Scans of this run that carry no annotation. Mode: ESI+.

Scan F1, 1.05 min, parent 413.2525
strong (>30%): 216.1431 234.1563
medium (5-30%): 413.2519 198.1303 217.1455 377.2268 232.1403 395.2398
weak (<5%): 288.1325

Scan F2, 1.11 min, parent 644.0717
strong (>30%): 644.0703
medium (5-30%): 258.9252 242.9511 642.3555 641.3416 122.9342 300.9256 207.0661 226.9715 401.2326 243.9533
weak (<5%): 521.2897 316.8970 384.8867 306.8792 190.9233 232.9312 343.0693 597.3022 369.0771 311.1902 278.1325 287.8636 480.2756 302.9288 259.0728 289.1536 615.2997 150.9871 485.2913 527.0912 362.9681 443.2971 260.9533 327.0827 416.8401

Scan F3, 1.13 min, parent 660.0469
strong (>30%): 242.9479 258.9227 122.9347
medium (5-30%): 226.9709 174.9536 378.9384 657.3257 316.9038 248.9087 158.9803 206.9039 207.0677 537.2802 274.9016 276.8967 190.9384 658.3312 244.9500 191.0905 106.9581 124.9386 318.8916 410.8904 446.9315 250.9052 359.0313 462.9101 369.1433 227.9799 208.8982 275.9036 394.9130 310.9442 452.8899 489.0776 396.9119

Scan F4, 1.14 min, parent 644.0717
strong (>30%): 644.0687 242.9450 122.9349
medium (5-30%): 258.9235 226.9687 274.8977 641.3463 207.0705 190.9295 124.9352 174.9559 394.9225 521.2916 106.9625 362.9578 206.9047 359.2258 196.8810 260.9233 304.9284 446.9485 327.0764 208.0738 536.8508 310.8878 232.9232 378.9346
weak (<5%): 238.9224 561.1458 313.0789 276.8948 248.9088 332.8803 328.9249 470.8687 300.9244

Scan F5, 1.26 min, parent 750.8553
strong (>30%): 258.9244 242.9490 122.9352 274.8998
medium (5-30%): 394.9117 190.9299 260.9227 378.9412 326.9188 462.9065 226.9720 410.8829 206.9031 124.9336 174.9536 276.8985 244.9466 106.9606 478.8818 342.8945
weak (<5%): 446.9276 310.9395

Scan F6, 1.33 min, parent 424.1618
strong (>30%): 424.1621
medium (5-30%): 122.9368 230.1607 246.1565 212.1499 262.0909 164.1218 273.1696 260.0764
weak (<5%): 228.1443 304.1073 190.9322 248.1696 219.1040 194.1361 243.1178 373.2185 381.1764 391.2460 206.9072 337.2124 355.2243 196.8845 210.1364 272.1473 203.0512 406.1371 307.2001 207.1372 306.1068 339.1988 180.9162 261.1183 409.2557 186.1349 164.9347

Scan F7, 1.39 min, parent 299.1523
strong (>30%): 299.1502 179.0970
medium (5-30%): 137.0809 209.1084 263.1252 181.1096 149.0824
weak (<5%): 180.1001 110.0811 143.0428 201.0801 124.0877 281.1444 155.0908 198.1350 185.1096 143.0908 297.1220 191.0939 208.1464 192.1177 130.0965 139.0563 249.1213

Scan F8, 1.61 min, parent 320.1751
strong (>30%): 140.0916 237.1247 285.1546 159.1009 243.1399 267.1431
medium (5-30%): 128.0914 127.0600 145.0870 239.1396 102.0734 239.1795 150.1188 303.1652 190.1240 122.0405 194.1149 203.0819 191.1085 238.1306 237.1584 225.1284 153.0905 110.0873 152.0586 210.1494 125.0933 98.0764 180.1355 225.1537 257.1511 179.1473 272.1777 252.1837 130.1061 96.0590

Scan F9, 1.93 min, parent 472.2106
strong (>30%): 436.2201 174.1045 226.1096 246.1380 418.2033 292.1510 306.1685 334.1700
medium (5-30%): 358.1696 223.1852 228.1245 316.1556 160.0864 454.2390 252.1275 433.2961 288.1512 415.2796 388.2563 408.2119 202.1041 228.1599 416.2742 275.1422 238.1092 286.1397 385.2169 323.1786 247.1357 274.1718 437.2282 373.2729 274.1356 419.2113 268.1312 180.0976

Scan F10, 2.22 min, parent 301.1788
strong (>30%): 127.1072 155.1067
medium (5-30%): 244.1679 141.1267 128.1118 169.1272 109.0944 147.0983 156.1091 226.1573 189.1189 169.0895
weak (<5%): 142.1125 133.0800

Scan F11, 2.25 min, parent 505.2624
strong (>30%): 205.1316 253.1609 421.2404 235.1461 112.0691 233.1294 189.1169
medium (5-30%): 286.1882 263.1508 155.1066 451.2643 127.1078 174.1070 254.1680 324.1124 234.1358 469.2718 281.1628 343.2169 156.0885 192.1320 206.1348 289.1837 284.1623 181.1275 244.2110 237.1597 217.1295 433.2509 112.0956 309.1592 231.1304 136.0580 190.1222 329.1671 379.2616

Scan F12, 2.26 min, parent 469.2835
strong (>30%): 433.2924 223.1818 415.2751 451.3022 355.2456
medium (5-30%): 434.3010 98.1124 331.2494 313.2304 253.1977 157.1580 397.2598 164.1386 150.0795 128.1305 289.2289 305.1600 181.1072 251.1799 126.1119 208.0932 373.2596 356.2479 169.0882 180.0875 211.1794 179.1518 244.1197 337.2506 230.1855 304.8514 307.2293 290.2281 133.0823 319.2139 361.2485

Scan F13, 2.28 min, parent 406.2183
strong (>30%): 322.1954 320.2156 195.1456 225.1617 205.1304 223.1444
medium (5-30%): 187.1381 112.0675 127.1075 167.1100 404.2622 141.0878 323.1985 235.1493 130.0722 233.1293 352.2071 231.1346 350.2351 253.1630 108.0622 259.1357 215.1392 226.1646 242.1890 155.1038 228.1584 195.1110 138.0766 156.0890 216.1599 263.1438 386.2529 324.2299 370.2289 324.2534

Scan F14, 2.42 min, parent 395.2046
strong (>30%): 311.1771 216.1574 150.1172 359.2041 198.1445 393.2489
medium (5-30%): 231.1764 201.1200 128.0973 155.1088 223.1944 152.0960 357.2229 333.2249 182.1407 217.1270 214.1094 313.1565 199.1542 220.1430 225.1432 180.1355 341.1849 132.0895 148.0983 303.2054 245.1450 253.1796 360.2130 163.1225 274.1845 233.1902 154.1149 151.1060 166.0791 149.1324

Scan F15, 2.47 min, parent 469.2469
strong (>30%): 385.2229 433.2916 451.3039 415.2735 415.2451
medium (5-30%): 386.2271 253.1962 223.1823 307.2022 373.2606 434.2901 353.2320 397.2207 225.1609 387.2437 355.2495 351.2128 261.1841 216.1552 246.1802 145.1578 194.1541 244.1651 452.2836 228.1640 323.2125 289.1904 277.2024 335.2152 331.2452 235.1888 319.2437 324.2165 211.1026 325.2303 164.1351

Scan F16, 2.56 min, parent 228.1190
strong (>30%): 141.0886 211.1083
medium (5-30%): 169.0902 142.0911 212.1107 200.1395 182.1247 167.1090
weak (<5%): 140.0976

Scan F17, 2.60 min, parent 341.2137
strong (>30%): 244.1687 147.1022
medium (5-30%): 130.0711 127.1100 227.1381 158.1191 245.1749 199.1475 189.1213 153.0901 272.1812 228.1392
weak (<5%): 306.1618 98.0771 101.0854 115.1021 195.1465 155.1080

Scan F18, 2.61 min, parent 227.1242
strong (>30%): 141.0882 211.1049
medium (5-30%): 169.0885 166.9743 152.0975 142.0893 139.1117 208.0973 125.0539 176.1223 180.0912 177.9642 193.1713 167.1136 182.1539 166.1222 116.0902 146.0750 153.0985 123.0851 181.1353 160.0350 110.0883 156.1291 112.0552 156.1109
weak (<5%): 135.0859 225.1224 158.1130 189.1200 98.9905 100.1237 193.0281 114.8668 120.0986 178.1254

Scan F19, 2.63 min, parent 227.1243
strong (>30%): 141.0906
medium (5-30%): 211.1112 175.1446 142.0862 204.9831 177.1534 136.1002 110.0858 171.1530 147.1296 166.1087 212.9841 207.1504 182.1640 117.0798 107.0761 131.9454 167.1116 128.1008 136.1377 98.0783 135.1268 124.1324 134.0770 196.1068 171.1133 180.0979 184.9858 197.1459 179.1479 183.1066 169.0942 132.0927 164.1080

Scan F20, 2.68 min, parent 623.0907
strong (>30%): 540.0967 478.0711 558.1094
medium (5-30%): 394.0366 476.0736 456.0639 414.0476 416.0428 332.0096 541.0995 352.0200 289.9918 334.0072 479.0682 458.0621 291.9899 396.0312 354.0164 287.9975 126.0139
weak (<5%): 374.0268 269.9866 559.1116 350.0229 290.9780 392.0409

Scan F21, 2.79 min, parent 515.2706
strong (>30%): 155.0700 205.1156 215.1531 172.1000 311.1993 386.2404 251.1574 269.1716 115.1063 148.0795 344.2184 351.2074 263.1411 368.2285 152.1083
medium (5-30%): 395.2454 197.1388 326.2030 224.0930 331.2176 227.1010 153.0847 170.0739 330.6795 506.6503 183.0764 499.3115 451.0839 456.2504 425.2560 200.0792 381.2173 430.2876 216.1208 126.0781 184.0932

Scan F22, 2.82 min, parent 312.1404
strong (>30%): 276.1364 248.1360 133.0528 200.1276 169.1230
medium (5-30%): 212.1094 230.1249 104.0712 164.1018 150.0830 294.1473 161.0928 141.1233 146.0868 156.0913 127.0617 143.0800 162.0968 194.1121 149.0821 220.1214 138.0767 277.1419 174.1024 228.0996 96.0974 184.0869 189.1217 99.0743 202.1076 231.1244 258.1239 98.0779 97.0428 132.0853 192.0960

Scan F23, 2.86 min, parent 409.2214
strong (>30%): 325.1912 216.1575 150.1152 198.1453 373.2218
medium (5-30%): 182.1479 154.1160 355.2059 226.1090 217.1587 148.0844 371.2024 110.0925 228.1719 225.1660 374.2365 112.0944 180.1315 138.1175 198.1009 235.1851 240.1563 279.1871 221.1693 326.2093 181.1394 228.1530 400.2579 239.1400 392.2417 251.1495 227.1153 203.0971 326.1884 175.1558 182.1182

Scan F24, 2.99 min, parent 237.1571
strong (>30%): 110.0893
medium (5-30%): 164.1443 209.1759 220.1429 111.0951 235.1553 166.0868
weak (<5%): 163.1335

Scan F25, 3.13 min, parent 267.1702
strong (>30%): 110.0893 122.0913 209.1745 193.1391 221.1408 165.1043 237.1725 239.1908
medium (5-30%): 123.0998 148.1106 124.1063 120.0757 196.1185 141.0751 138.0914 176.1133 203.1284 193.1057 95.0726 211.1389 104.0698 166.0883 174.1337 210.1778 252.1227 178.1265 238.1237 111.0932 139.1199 241.1500 138.1096 221.1723 238.1762 156.0997 249.1771 118.1047

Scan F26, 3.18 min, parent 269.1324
strong (>30%): 110.0903 123.0983 221.1455 211.1454 193.1408 148.1126 122.0905
medium (5-30%): 239.1955 209.1750 267.1964 165.1051 237.1758 178.1306 176.1201 165.1427 128.0952 203.1198 252.1227 139.1186 111.0934 196.1268 241.1553 212.1467 194.1448 167.1180 145.1364 100.0951 120.0757 141.0750 151.1106 193.0989 121.0745 240.1934 125.0942 238.1707 215.0019

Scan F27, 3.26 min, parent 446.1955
strong (>30%): 152.0825 314.1639
medium (5-30%): 194.0995 176.0861 278.1340 296.1489 218.1064 346.0950 235.0362 134.0487
weak (<5%): 153.0913 185.1239 279.1335 260.1241 190.1023 164.0805 195.1812

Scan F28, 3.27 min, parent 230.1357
strong (>30%): 184.1399 141.0907
medium (5-30%): 144.1005 200.1372 195.0734 166.1263 149.0979 228.0739 182.1229 185.1374 212.1402 167.1163 124.0627 184.9852 153.0544 194.9697 211.1038 196.0907 195.1168 142.1046
weak (<5%): 175.1431 171.0699 98.0392

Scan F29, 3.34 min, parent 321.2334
strong (>30%): 112.0697 237.1987
medium (5-30%): 164.1333 140.1263 176.1349 267.2155 249.1982 194.1612 142.1410 159.1387 159.1762 95.0397 258.1374 224.1290
weak (<5%): 268.2180 285.2279 175.1472 238.1978 175.0837 185.0903 201.1950 234.1234 177.1429 166.1122 100.0941 110.0872 140.0953

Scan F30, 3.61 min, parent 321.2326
strong (>30%): 237.1996 176.1353 164.1342
medium (5-30%): 142.1481 249.2015 238.2012 267.2166 181.1630 159.1724 112.0710 140.1300 159.1416 194.1553 110.0879 171.1822 98.1128 96.0574 132.0987 211.1753 303.2357 129.1271 130.0691 112.1078 136.1191 168.1346 152.0916
weak (<5%): 285.2371 181.1165 268.2158 203.1863 166.1466 135.1138 177.1407 115.0967 257.2206

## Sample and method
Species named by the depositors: Colostethus panamansis
Instrument: maXis
Medium: R2A broth
Setting: dorsal skin
Extract: ethyl acetate
Study: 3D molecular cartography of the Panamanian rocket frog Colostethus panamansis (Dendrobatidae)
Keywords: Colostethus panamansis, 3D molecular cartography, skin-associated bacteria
